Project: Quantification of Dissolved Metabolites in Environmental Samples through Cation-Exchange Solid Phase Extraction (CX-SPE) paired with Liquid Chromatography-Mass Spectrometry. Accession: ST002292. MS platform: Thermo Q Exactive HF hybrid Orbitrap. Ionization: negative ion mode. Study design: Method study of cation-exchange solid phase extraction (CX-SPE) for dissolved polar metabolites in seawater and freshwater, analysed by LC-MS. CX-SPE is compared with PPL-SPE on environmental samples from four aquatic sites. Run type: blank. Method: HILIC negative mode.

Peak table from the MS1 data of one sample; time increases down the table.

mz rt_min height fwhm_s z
195.926 14.93 5.4e4 8 -
272.922 14.93 4.7e4 11 -
271.925 14.93 4.6e4 10 -
276.848 14.93 3.7e4 13 -
123.901 14.95 1.6e5 224 -
91.021 14.95 1.1e5 398 -
140.071 14.95 4.1e4 31 -
63.999 14.97 7.8e4 21 -
227.137 14.97 5.6e4 99 -
138.984 14.97 5.0e4 19 -
121.059 14.97 3.7e4 15 -
114.994 14.98 7.3e4 15 -
97.207 14.98 4.8e4 5 -
348.903 15.00 8.7e4 13 -
166.062 15.00 7.3e4 6 -
500.773 15.00 5.9e4 23 -
330.893 15.00 4.9e4 15 -
522.755 15.00 4.4e4 16 -
132.019 15.00 4.4e4 14 -
94.040 15.00 3.9e4 6 -
112.003 15.00 3.8e4 11 -
185.999 15.00 3.4e4 10 -
230.997 15.02 1.3e5 16 -
478.790 15.02 1.3e5 16 -
111.019 15.02 9.8e4 21 -
203.056 15.02 9.5e4 17 -
158.046 15.02 6.5e4 31 -
157.011 15.02 6.2e4 26 -
147.056 15.02 3.6e4 5 -
205.073 15.03 4.8e4 31 -
330.961 15.03 3.7e4 5 -
402.805 15.05 6.8e4 14 -
211.073 15.05 4.9e4 29 -
190.965 15.05 4.2e4 12 -
544.736 15.05 3.7e4 9 -
139.006 15.08 9.8e4 58 -
307.986 15.08 4.1e4 18 -
215.010 15.08 3.4e4 32 -
272.884 15.10 3.6e4 7 -
264.899 15.12 1.9e5 54 -
235.954 15.12 6.8e4 13 -
142.040 15.12 6.7e4 12 -
230.105 15.12 6.0e4 17 -
366.838 15.12 5.9e4 16 -
406.831 15.12 5.9e4 9 -
229.084 15.12 4.6e4 8 -
155.035 15.12 4.4e4 39 -
346.845 15.12 3.8e4 10 -
121.040 15.13 1.5e5 17 -
149.046 15.13 1.4e5 28 -
160.051 15.13 1.3e5 7 -
146.071 15.13 1.3e5 8 -
119.024 15.13 1.2e5 19 -
116.024 15.13 1.2e5 7 -
172.062 15.13 1.2e5 7 -
135.055 15.13 1.0e5 8 -
184.062 15.13 8.3e4 10 -
210.078 15.13 8.2e4 6 -
161.083 15.13 8.1e4 22 -
228.089 15.13 7.6e4 9 -
183.067 15.13 7.2e4 32 -
156.056 15.13 6.7e4 9 -
210.932 15.13 6.1e4 27 -
178.062 15.13 5.6e4 7 -
237.089 15.13 5.2e4 7 -
224.094 15.13 4.2e4 10 -
149.054 15.13 4.1e4 14 -
235.121 15.13 3.7e4 55 -
219.088 15.13 3.4e4 17 -
162.030 15.13 3.4e4 10 -
171.102 15.15 3.9e4 33 -
141.000 15.16 1.3e5 5 -
286.912 15.16 4.4e4 47 -
114.935 15.21 1.0e5 13 -
370.864 15.23 9.5e4 49 -
208.934 15.25 1.4e5 47 -
280.873 15.25 3.6e4 37 -
173.957 15.28 1.3e5 81 -
232.925 15.28 1.2e5 51 -
61.027 15.28 6.0e4 33 -
174.954 15.30 8.5e4 56 -
94.040 15.30 3.6e4 19 -
158.016 15.30 3.4e4 24 -
66.009 15.31 2.5e5 5 -
114.935 15.31 6.7e4 4 -
76.987 15.31 5.4e4 7 -
240.881 15.33 3.7e4 46 -
330.871 15.36 9.8e4 55 -
114.935 15.36 8.8e4 7 -
243.992 15.38 9.3e4 13 -
155.946 15.38 5.1e4 51 -
61.017 15.41 5.8e4 7 -
207.088 15.41 3.7e4 19 -
113.023 15.41 3.7e4 30 -
61.001 15.43 1.8e5 8 -
177.041 15.43 3.4e4 34 -
119.043 15.45 3.4e4 15 -
162.030 15.46 3.4e4 15 -
212.134 15.48 5.4e4 11 -
134.864 15.49 4.4e4 28 -
